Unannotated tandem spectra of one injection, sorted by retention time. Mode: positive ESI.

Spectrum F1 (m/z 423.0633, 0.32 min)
365.1052 [100.00]
80.9479 [20.30]
203.0523 [14.59]
165.0007 [5.96]
185.0418 [4.08]

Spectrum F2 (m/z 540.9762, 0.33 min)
365.1052 [100.00]
203.0522 [14.18]
80.9479 [11.16]
82.9450 [5.73]
367.1093 [3.60]
185.0423 [3.59]
423.0635 [3.50]
165.0006 [3.28]
222.8940 [2.57]

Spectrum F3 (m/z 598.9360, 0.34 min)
365.1052 [100.00]
80.9480 [17.61]
203.0517 [15.16]
222.9591 [4.83]
82.9450 [3.30]
256.8199 [3.19]
304.6755 [2.68]
224.9575 [2.51]
141.8730 [2.49]
410.3568 [2.46]
185.0416 [2.26]

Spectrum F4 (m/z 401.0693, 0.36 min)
245.0505 [100.00]
143.0187 [30.32]
185.0293 [29.91]
227.0404 [28.56]
383.1036 [16.74]
401.0679 [16.24]
161.0296 [15.49]
155.0184 [15.19]
263.0630 [15.01]
305.0699 [13.12]
239.0167 [12.29]
167.0186 [9.53]
203.0395 [8.95]
257.0267 [7.58]
173.0292 [7.42]
80.9479 [5.43]
257.0510 [4.78]
365.0937 [4.26]
275.0616 [3.59]
164.9205 [3.45]
197.0290 [3.10]
215.0404 [3.10]

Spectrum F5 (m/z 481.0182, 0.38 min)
365.1051 [100.00]
222.9592 [18.75]
203.0526 [14.36]
180.9490 [9.35]
165.0007 [5.51]
445.0323 [4.98]
80.9479 [4.28]
185.0418 [3.06]
282.9793 [2.86]

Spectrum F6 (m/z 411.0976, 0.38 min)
245.0505 [100.00]
143.0188 [35.13]
185.0294 [30.49]
227.0399 [24.71]
263.0612 [13.87]
80.9478 [13.12]
161.0292 [13.01]
167.0190 [11.56]
383.1027 [10.92]
305.0718 [10.66]
155.0186 [9.38]
411.0972 [8.37]
129.0033 [6.60]
173.0296 [6.51]
203.0400 [6.23]
189.0240 [6.18]
147.0136 [5.93]
365.0898 [5.34]
249.0451 [4.47]
236.1045 [3.24]
145.0343 [3.14]
197.0299 [3.14]

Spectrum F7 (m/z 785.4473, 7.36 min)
785.4436 [100.00]
310.2804 [22.74]
309.2797 [20.89]
184.0736 [14.76]
89.0597 [9.86]
643.3083 [9.74]
383.1581 [8.02]
188.0681 [7.55]
297.1207 [7.00]
496.2420 [6.95]
439.2561 [5.30]
369.1824 [4.93]
142.0633 [4.84]
185.0770 [4.59]
452.2349 [4.15]
311.1341 [3.82]
221.9389 [3.53]
404.0295 [3.34]
100.0740 [3.34]

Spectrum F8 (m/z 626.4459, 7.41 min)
626.4479 [100.00]
528.4771 [69.19]
510.4651 [14.00]
95.0854 [10.08]
483.9402 [8.09]
492.4566 [6.31]
322.2745 [6.12]
358.8707 [6.02]
347.8420 [5.81]
119.8733 [5.09]
254.3043 [5.08]
321.6796 [5.06]
329.2475 [5.01]
145.1520 [4.84]
80.0550 [4.55]

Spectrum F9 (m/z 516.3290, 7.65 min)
516.3285 [100.00]
266.1378 [19.51]
202.1223 [13.17]
456.3058 [12.71]
344.1828 [10.46]
248.1289 [8.93]
404.2038 [5.77]
175.1105 [3.78]
465.2897 [3.12]
221.1196 [2.54]
121.8409 [2.26]

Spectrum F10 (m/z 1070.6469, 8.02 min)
524.5034 [100.00]
542.5148 [48.10]
284.2941 [24.37]
266.2837 [24.26]
258.2426 [8.44]
506.4905 [5.47]
81.0702 [4.72]
700.5353 [4.31]
95.0854 [3.98]
542.4388 [3.79]
1021.2577 [2.88]
666.1514 [2.76]
97.1016 [2.73]
448.9100 [2.66]
109.1014 [2.58]
196.1139 [2.43]
176.8662 [2.28]

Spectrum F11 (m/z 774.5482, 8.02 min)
687.4811 [100.00]
347.2192 [27.20]
184.0733 [15.76]
774.5403 [11.38]
533.3842 [6.51]
318.0602 [4.21]
388.0424 [3.72]
196.1559 [3.56]
238.0201 [3.42]
82.0912 [3.33]

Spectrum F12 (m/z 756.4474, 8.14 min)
756.4481 [100.00]
444.2526 [11.90]
626.3849 [10.71]
722.6782 [5.98]
276.1734 [5.11]
87.9660 [5.08]
650.1808 [5.01]

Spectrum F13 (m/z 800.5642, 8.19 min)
713.4957 [100.00]
347.2195 [39.38]
184.0728 [16.15]
800.5589 [14.36]
657.4641 [7.38]
309.8613 [6.40]
559.3975 [6.04]
185.9891 [5.41]
151.8620 [5.30]
127.0372 [5.24]
88.1209 [5.15]
149.1003 [5.01]
133.8255 [4.86]
94.9401 [4.68]

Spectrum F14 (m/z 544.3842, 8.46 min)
225.0758 [100.00]
207.0653 [46.31]
161.0598 [32.30]
183.0652 [29.54]
179.0705 [25.90]
281.1383 [23.90]
133.0644 [19.49]
355.2109 [12.68]
189.0542 [12.38]
197.0807 [7.39]
165.0546 [7.19]
337.2014 [5.87]
267.1927 [4.99]
263.1271 [4.68]
163.0756 [4.07]
263.0598 [3.70]
203.2252 [3.52]
117.0692 [3.46]
125.8317 [3.34]

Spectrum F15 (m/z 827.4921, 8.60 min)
827.4918 [100.00]
397.1732 [13.20]
657.3268 [11.01]
311.1366 [10.84]
510.2562 [9.13]
188.0678 [6.26]
567.3373 [5.52]
769.4444 [5.23]
481.3027 [5.07]
509.3001 [5.04]
369.1790 [4.56]
680.4240 [3.86]
576.3764 [2.30]
464.2589 [2.26]
142.0626 [1.92]
222.1100 [1.90]
334.2360 [1.76]
622.3843 [1.53]
752.8480 [1.42]
387.1966 [1.30]
413.1703 [1.29]
150.0988 [1.23]

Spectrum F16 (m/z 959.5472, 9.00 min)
639.2306 [100.00]
607.2034 [86.96]
589.1912 [33.84]
444.2125 [21.98]
563.2150 [19.04]
681.2398 [17.81]
621.2182 [15.09]
657.3412 [14.62]
649.2289 [11.52]
507.2256 [9.58]
793.1578 [7.17]
535.2211 [7.01]
663.8326 [6.68]
626.9061 [6.35]
154.1373 [6.10]
262.8039 [5.21]

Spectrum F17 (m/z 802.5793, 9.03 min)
715.5114 [100.00]
347.2193 [36.99]
802.5804 [14.33]
561.4127 [5.66]
459.2714 [5.39]
743.5033 [4.09]
113.0595 [3.46]
659.4863 [3.42]
699.5188 [2.97]
85.0285 [2.64]
184.0733 [2.46]

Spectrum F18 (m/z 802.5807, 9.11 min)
715.5111 [100.00]
347.2195 [30.62]
802.5795 [14.77]
184.0732 [12.85]
681.5402 [7.59]
459.2721 [6.55]
743.5091 [6.53]
699.5168 [4.53]
140.0680 [4.35]
113.0596 [4.13]
454.3161 [3.75]
309.0089 [3.57]
684.4208 [3.55]
398.8286 [3.47]
125.0871 [3.46]
247.0580 [3.16]
243.8476 [3.03]
162.9558 [3.02]
95.9260 [2.97]

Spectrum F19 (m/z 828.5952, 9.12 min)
741.5270 [100.00]
347.2192 [35.74]
828.5960 [14.32]
587.4265 [5.70]
459.2719 [5.62]
725.5306 [4.74]
769.5138 [4.73]
113.0597 [3.99]
685.5039 [2.49]

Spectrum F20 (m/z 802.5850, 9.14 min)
715.5128 [100.00]
347.2187 [37.28]
184.0736 [25.49]
802.5864 [17.71]
140.0684 [13.48]
681.5432 [11.38]
561.4113 [7.95]
659.4790 [6.98]
609.2003 [6.36]
277.9354 [5.61]

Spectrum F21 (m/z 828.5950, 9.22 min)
741.5268 [100.00]
347.2195 [23.86]
828.5968 [18.05]
587.4315 [7.45]
459.2705 [7.38]
769.5095 [5.30]
725.5289 [4.50]
113.0597 [4.40]
685.5020 [2.23]

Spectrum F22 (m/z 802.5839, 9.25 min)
715.5107 [100.00]
802.5795 [28.76]
184.0732 [18.54]
699.5169 [13.81]
329.2096 [10.47]
347.2179 [9.86]
681.5492 [7.54]
525.6737 [5.57]
423.4183 [5.30]
348.3670 [5.29]
676.8916 [5.28]
140.0682 [5.16]
492.3347 [4.76]
302.9887 [4.62]
423.3538 [4.59]

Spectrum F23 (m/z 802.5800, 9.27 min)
715.5103 [100.00]
802.5759 [33.11]
184.0730 [14.25]
329.2093 [14.03]
699.5164 [11.20]
681.5457 [6.38]
113.0592 [6.00]
757.8513 [5.83]
347.2171 [5.60]
743.5089 [5.55]
459.2701 [5.53]
195.9675 [5.34]
590.0134 [5.23]
91.8700 [4.55]

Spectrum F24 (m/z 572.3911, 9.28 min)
572.3914 [100.00]
266.1383 [22.95]
248.1272 [15.50]
400.2459 [14.55]
202.1227 [14.03]
512.3701 [12.07]
460.2672 [9.06]
220.1331 [8.55]
230.1181 [5.29]
317.1705 [4.53]
348.1425 [4.04]
513.4852 [3.31]
288.1183 [3.28]
175.1128 [3.12]

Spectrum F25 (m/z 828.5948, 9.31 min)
741.5275 [100.00]
828.5936 [26.34]
347.2198 [12.16]
329.2077 [10.53]
725.5292 [6.65]
769.5220 [6.34]
459.2708 [5.95]
741.6622 [4.68]
113.0595 [4.42]
417.2965 [3.93]
184.0719 [3.47]
116.9635 [2.49]
781.0630 [2.20]
443.2822 [2.10]

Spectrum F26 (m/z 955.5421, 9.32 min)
555.1880 [100.00]
627.2095 [84.67]
513.1757 [59.72]
572.1899 [55.86]
645.2208 [48.05]
523.1569 [46.41]
609.2000 [8.89]
902.2070 [6.16]
677.2416 [6.11]
595.1835 [5.80]
825.1850 [5.70]
522.1897 [5.70]
253.2011 [5.62]
169.9590 [4.75]
210.7636 [4.50]

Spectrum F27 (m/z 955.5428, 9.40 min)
555.1877 [100.00]
627.2081 [66.99]
513.1766 [50.44]
572.1898 [43.95]
523.1554 [36.11]
645.2180 [36.04]
677.2455 [12.40]
609.1996 [8.91]
551.1857 [4.91]
573.1894 [4.62]
595.1790 [4.18]
612.7599 [3.37]
470.6566 [3.19]
224.2494 [2.84]
144.0635 [2.72]

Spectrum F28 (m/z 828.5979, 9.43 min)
741.5276 [100.00]
828.5910 [42.19]
725.5330 [13.16]
347.2191 [12.11]
184.0736 [12.02]
459.2721 [8.85]
329.2092 [8.58]
769.5227 [7.97]
110.0084 [6.09]
187.9021 [5.52]
156.8328 [5.38]

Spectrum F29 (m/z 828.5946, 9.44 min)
741.5269 [100.00]
828.5908 [25.42]
769.5176 [14.16]
723.5108 [8.03]
459.2730 [7.84]
329.2088 [7.41]
198.1371 [7.23]
268.0575 [7.14]
336.3932 [6.49]
101.0787 [6.02]
277.9471 [5.89]
105.0006 [5.84]
87.1201 [5.68]
147.9517 [5.15]

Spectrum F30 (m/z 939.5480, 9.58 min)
556.1948 [100.00]
629.2245 [65.19]
497.1812 [13.57]
569.2007 [6.16]
358.4139 [3.25]
222.8831 [2.69]

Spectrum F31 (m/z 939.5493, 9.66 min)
556.1951 [100.00]
629.2245 [65.92]
497.1807 [11.51]
569.2069 [5.35]
661.2471 [2.87]
349.2644 [2.14]

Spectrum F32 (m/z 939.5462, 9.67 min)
556.1949 [100.00]
629.2251 [62.74]
497.1840 [15.11]
569.2017 [6.07]
587.2115 [3.80]
661.2492 [3.25]
597.2100 [3.16]
832.1335 [2.85]
584.4100 [2.72]
483.4224 [2.65]
871.8242 [2.53]
324.1961 [2.38]

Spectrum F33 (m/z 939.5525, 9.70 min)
556.1951 [100.00]
629.2236 [67.04]
497.1812 [14.62]
569.2051 [4.90]
597.2155 [3.27]
168.9913 [3.23]
481.2510 [2.85]
297.1390 [2.58]

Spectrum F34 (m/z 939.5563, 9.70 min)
556.1954 [100.00]
629.2252 [78.32]
497.1832 [10.27]
219.1747 [7.04]
569.2062 [5.48]
524.1708 [4.43]
526.0807 [4.31]
692.9151 [3.96]
386.7197 [3.86]
620.3472 [3.76]
344.4108 [3.68]
110.0196 [3.45]
675.8776 [3.42]
785.1406 [3.19]
96.0088 [2.83]
86.9933 [2.72]

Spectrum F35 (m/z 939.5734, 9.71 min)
556.1946 [100.00]
629.2248 [85.60]
219.1743 [17.21]
497.1823 [11.73]
556.2805 [6.34]
130.0413 [4.37]
171.8707 [3.70]

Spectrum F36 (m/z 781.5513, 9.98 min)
346.1647 [100.00]
364.1755 [84.57]
300.1599 [42.72]
318.1695 [39.43]
420.2383 [34.96]
254.1534 [23.63]
282.1493 [19.04]
328.1537 [15.97]
272.1644 [15.49]
310.1436 [8.78]
273.1501 [8.53]
464.2580 [7.40]
255.1367 [7.39]
374.2361 [6.68]
256.1680 [6.54]
275.0355 [6.32]
173.0591 [6.20]
128.1019 [5.97]
186.0514 [5.95]
442.1249 [5.94]
185.9796 [5.62]
245.1503 [5.62]

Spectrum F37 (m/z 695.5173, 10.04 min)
320.1493 [100.00]
274.1433 [23.28]
256.1328 [22.56]
246.1488 [16.22]
302.1381 [13.95]
228.1379 [13.57]
292.1546 [12.40]
284.1277 [8.89]
376.2111 [5.73]
201.1283 [5.58]
394.2238 [4.42]
173.0595 [3.86]
229.1226 [3.02]
338.1596 [2.61]
410.2106 [2.27]
230.1521 [2.21]

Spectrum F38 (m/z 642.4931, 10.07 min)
253.0706 [100.00]
181.0494 [78.47]
209.0805 [34.91]
163.0754 [33.03]
207.0653 [23.03]
235.0601 [18.41]
181.0847 [16.10]
153.0547 [13.45]
271.0822 [12.81]
191.0699 [7.37]
161.0594 [7.12]
179.0704 [6.73]
135.0802 [4.68]
109.0645 [3.60]
598.9737 [3.45]
617.6919 [3.07]
102.9001 [2.90]
88.9423 [2.54]
85.0649 [2.35]

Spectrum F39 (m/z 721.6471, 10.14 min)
721.6465 [100.00]
380.3159 [47.12]
116.0705 [25.83]
91.8643 [5.84]
439.3877 [5.51]
634.5072 [5.38]
580.7427 [4.53]
224.0912 [4.32]
393.8643 [4.30]
645.7881 [4.17]
507.2442 [4.02]
211.2238 [4.01]
262.0154 [3.98]
126.0137 [3.85]
84.8813 [3.76]
75.0518 [3.75]

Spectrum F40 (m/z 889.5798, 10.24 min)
551.2635 [100.00]
610.2763 [94.34]
611.2827 [32.01]
477.2273 [17.63]
479.2439 [17.18]
873.0765 [6.43]
563.0187 [6.32]
393.3158 [5.87]
542.8799 [5.74]
317.3955 [5.68]
253.7465 [5.57]
320.9484 [5.40]

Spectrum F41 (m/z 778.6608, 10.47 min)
778.6531 [100.00]
236.1492 [91.21]
514.4167 [22.62]
500.3949 [21.85]
144.1021 [15.44]
482.3872 [14.29]
675.4990 [10.36]
496.4071 [6.48]
162.1118 [5.69]
286.3361 [5.69]
242.7473 [5.57]
310.3359 [5.40]
644.4504 [5.22]
691.4913 [5.17]
151.9603 [5.13]
155.9224 [5.10]
144.9510 [4.97]
117.8687 [4.34]

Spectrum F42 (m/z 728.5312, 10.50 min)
297.0967 [100.00]
279.0869 [70.56]
353.1598 [45.65]
207.1014 [38.53]
235.0963 [38.11]
233.0806 [28.93]
189.0903 [19.10]
261.0760 [14.84]
217.0864 [14.07]
251.0916 [12.62]
161.0962 [12.14]
205.0861 [11.93]
191.0707 [9.11]
187.0749 [8.14]
428.5060 [5.66]
95.0861 [5.53]
237.0758 [5.44]
409.2260 [5.31]
156.0858 [5.04]

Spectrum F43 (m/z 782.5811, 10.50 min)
782.5880 [100.00]
750.5463 [11.65]
236.1495 [10.53]
95.0854 [6.47]
144.1021 [6.29]
252.1451 [5.87]
678.7376 [5.72]
130.1463 [4.95]
105.0609 [4.28]
113.8671 [4.18]

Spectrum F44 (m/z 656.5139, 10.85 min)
225.0757 [100.00]
207.0652 [24.58]
161.0597 [14.89]
179.0703 [13.57]
243.0862 [12.43]
189.0544 [10.80]
446.3453 [7.59]
355.2120 [5.94]
133.0649 [5.72]
197.0807 [4.18]
100.1119 [3.04]
151.0755 [2.41]
144.1019 [2.36]

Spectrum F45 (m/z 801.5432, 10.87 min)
801.5428 [100.00]
523.3218 [26.32]
519.2896 [18.93]
714.5772 [13.73]
109.1018 [6.95]
92.8783 [6.50]
98.0193 [6.27]
273.8656 [6.16]
550.0898 [6.09]
502.1240 [6.06]
250.9719 [5.95]
204.8256 [5.47]

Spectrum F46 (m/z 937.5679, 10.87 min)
617.2604 [100.00]
529.2465 [18.09]
895.5548 [12.82]
557.2380 [11.96]
585.2333 [11.40]
297.1593 [7.31]
544.2300 [6.23]
589.2706 [4.79]
298.1670 [3.63]
602.2316 [3.51]
282.1363 [3.19]
659.2741 [2.19]
285.1600 [2.06]

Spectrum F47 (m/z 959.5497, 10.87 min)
545.2154 [100.00]
649.2263 [77.88]
959.5503 [34.89]
681.2534 [33.11]
605.2362 [19.41]
563.2249 [16.83]
599.2502 [14.67]
523.2313 [14.50]
567.2257 [8.54]
502.1986 [7.73]
527.2059 [6.99]
530.1904 [6.82]
517.2189 [6.78]
589.2011 [4.58]
649.1173 [4.50]
631.2170 [4.38]
543.1990 [3.38]
951.9901 [3.35]
503.2084 [2.97]
527.1334 [2.90]
587.2134 [2.88]
247.2610 [2.61]

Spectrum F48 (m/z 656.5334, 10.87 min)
225.0757 [100.00]
207.0652 [27.18]
446.3483 [14.08]
179.0703 [10.72]
337.2008 [9.31]
161.0596 [9.27]
243.0860 [9.26]
100.1121 [7.50]
133.0649 [6.95]
428.3383 [5.23]
144.1020 [4.86]
189.0549 [4.47]
197.0809 [4.39]
355.2137 [3.84]
151.0756 [3.12]
95.0856 [2.52]
181.0856 [2.44]
97.0645 [2.41]
109.1010 [2.35]
645.5247 [2.23]
435.3267 [2.17]
259.7152 [2.15]

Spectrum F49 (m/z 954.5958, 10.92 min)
617.2600 [100.00]
895.5604 [15.88]
529.2444 [10.10]
544.2333 [8.64]
557.2382 [7.18]
774.7708 [4.32]
585.2333 [4.05]
928.2367 [3.45]
412.8301 [3.29]
188.9861 [3.13]
135.9963 [2.96]

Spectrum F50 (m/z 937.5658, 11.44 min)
492.2125 [100.00]
404.1970 [82.08]
627.2454 [72.61]
659.2690 [44.70]
253.1331 [29.93]
523.2311 [27.15]
599.2494 [24.96]
400.1660 [18.04]
432.1936 [15.37]
460.1868 [12.20]
609.2337 [10.12]
525.2130 [7.76]
389.1740 [6.74]
283.1066 [6.05]
552.5675 [5.56]
539.2259 [5.15]
676.4550 [5.09]
377.8257 [5.02]
359.9163 [4.86]
272.9176 [4.85]
273.1598 [4.57]
469.0849 [4.39]

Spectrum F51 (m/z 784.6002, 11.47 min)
297.0965 [100.00]
784.6095 [83.54]
279.0858 [56.49]
233.0817 [26.73]
207.1015 [24.95]
235.0966 [24.74]
189.0905 [17.98]
353.1591 [17.90]
217.0851 [14.27]
261.0758 [13.94]
251.0913 [10.18]
205.0860 [9.19]
100.1124 [6.65]
185.7881 [6.42]
135.8255 [5.57]
83.8946 [4.63]

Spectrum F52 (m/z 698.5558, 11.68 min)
253.0703 [100.00]
181.0495 [60.11]
209.0806 [40.14]
163.0752 [32.54]
235.0602 [30.44]
207.0647 [25.29]
309.1334 [19.60]
153.0547 [12.84]
327.1433 [10.52]
161.0594 [9.88]
181.0852 [8.70]
271.0820 [8.16]
191.0693 [6.64]
179.0707 [6.47]
189.0537 [5.51]
114.9435 [4.93]
495.6061 [4.80]
79.1097 [4.07]

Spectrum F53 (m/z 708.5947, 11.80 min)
236.1492 [100.00]
472.3629 [56.31]
495.2649 [28.06]
454.3525 [27.75]
439.2027 [19.39]
144.1021 [16.29]
551.3286 [13.45]
607.3915 [11.12]
383.1422 [10.04]
496.2689 [8.55]
663.4495 [8.55]
609.3971 [6.74]
327.0774 [6.38]
665.4601 [6.26]
497.2701 [6.13]
384.1452 [5.49]
553.3348 [5.25]
441.2100 [4.91]
162.1122 [4.83]
440.2062 [4.11]
95.0855 [3.53]
552.3273 [2.89]

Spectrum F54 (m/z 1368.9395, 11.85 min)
495.2656 [100.00]
663.4528 [89.16]
607.3910 [60.06]
551.3287 [47.75]
439.2033 [44.21]
383.1407 [16.25]
495.3398 [4.81]
816.0221 [4.47]
495.1526 [4.26]
476.0490 [3.69]
91.8700 [3.67]
142.1105 [3.52]
121.0309 [3.47]
198.0401 [3.28]
181.1064 [3.23]

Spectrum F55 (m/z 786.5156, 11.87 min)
124.0869 [100.00]
699.5543 [11.36]
712.5864 [2.95]
123.0914 [2.46]

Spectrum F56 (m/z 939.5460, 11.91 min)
574.2415 [100.00]
661.2469 [18.85]
542.2116 [17.99]
469.1868 [17.27]
573.2359 [14.04]
524.2015 [12.74]
541.2061 [12.37]
523.1960 [9.96]
501.2112 [9.78]
601.2321 [8.86]
660.2395 [8.51]
633.2545 [7.00]
629.2225 [6.43]
852.5408 [4.63]
572.2245 [3.92]
525.2109 [3.85]
442.2007 [3.55]
515.2276 [3.32]
602.2260 [3.09]
592.2479 [2.96]
559.2202 [2.47]
527.1890 [2.45]

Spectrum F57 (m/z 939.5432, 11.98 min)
574.2406 [100.00]
661.2463 [25.93]
542.2101 [22.56]
573.2356 [17.22]
524.1993 [16.91]
501.2164 [15.36]
541.2084 [13.65]
660.2354 [12.68]
629.2264 [12.40]
469.1884 [11.21]
601.2299 [10.46]
523.1948 [9.05]
472.1723 [6.93]
612.6956 [6.46]
274.3186 [4.95]
157.0163 [4.92]

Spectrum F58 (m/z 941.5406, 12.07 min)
527.2052 [100.00]
581.2399 [24.60]
559.2302 [19.03]
881.5051 [12.88]
631.2137 [11.77]
663.2434 [10.86]
941.5414 [8.59]
575.2383 [8.35]
603.2202 [6.69]
576.2397 [5.07]
549.2140 [4.52]
499.2131 [4.13]
759.2525 [3.99]
290.0677 [3.25]
262.1020 [3.24]
419.1405 [3.20]
889.5690 [3.01]
285.2858 [3.00]

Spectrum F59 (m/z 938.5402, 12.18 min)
601.2295 [100.00]
525.2134 [27.81]
555.1874 [19.95]
513.1768 [12.10]
628.2170 [5.94]
660.2433 [4.46]
469.1874 [4.32]
527.1920 [4.29]
586.2050 [3.78]
879.5278 [3.44]

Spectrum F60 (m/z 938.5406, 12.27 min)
601.2293 [100.00]
525.2131 [24.27]
555.1871 [18.09]
513.1768 [11.65]
660.2438 [5.80]
628.2160 [5.76]
586.2062 [3.79]
879.5217 [3.36]
527.1924 [3.33]
469.1868 [2.84]

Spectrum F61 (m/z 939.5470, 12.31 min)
602.2325 [100.00]
601.2305 [59.23]
629.2296 [41.11]
526.2154 [34.38]
556.1952 [20.75]
525.2150 [20.00]
661.2519 [15.23]
543.2267 [13.55]
574.2426 [10.31]
555.1875 [9.52]
469.1912 [8.62]
514.1793 [7.99]
513.1736 [7.81]
660.2401 [7.03]
754.5072 [5.35]
107.8660 [5.24]
627.7153 [5.23]
534.2748 [5.04]
591.0493 [4.50]
434.5347 [4.48]
124.1451 [4.24]

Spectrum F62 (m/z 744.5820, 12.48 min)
657.5057 [100.00]
458.3825 [71.48]
670.5340 [18.27]
113.0588 [5.96]
525.1375 [5.77]
85.8720 [4.83]
75.9940 [4.38]

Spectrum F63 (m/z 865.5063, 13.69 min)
865.5074 [100.00]
583.2519 [44.09]
609.2665 [19.26]
329.0283 [18.71]
270.9857 [15.36]
248.2900 [5.36]
787.8812 [4.87]
122.9428 [4.67]
556.6826 [4.66]
735.9748 [4.51]
467.8415 [4.28]
352.7839 [4.07]

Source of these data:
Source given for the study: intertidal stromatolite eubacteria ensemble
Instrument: Q Exactive
Preparation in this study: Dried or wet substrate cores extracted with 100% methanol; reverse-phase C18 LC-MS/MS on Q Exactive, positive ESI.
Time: day 1
Method: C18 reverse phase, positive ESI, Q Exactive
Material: stromatolite substrate core
Setting: Middle of pool
Core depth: bottom
Extract: methanol (100%)
Dataset: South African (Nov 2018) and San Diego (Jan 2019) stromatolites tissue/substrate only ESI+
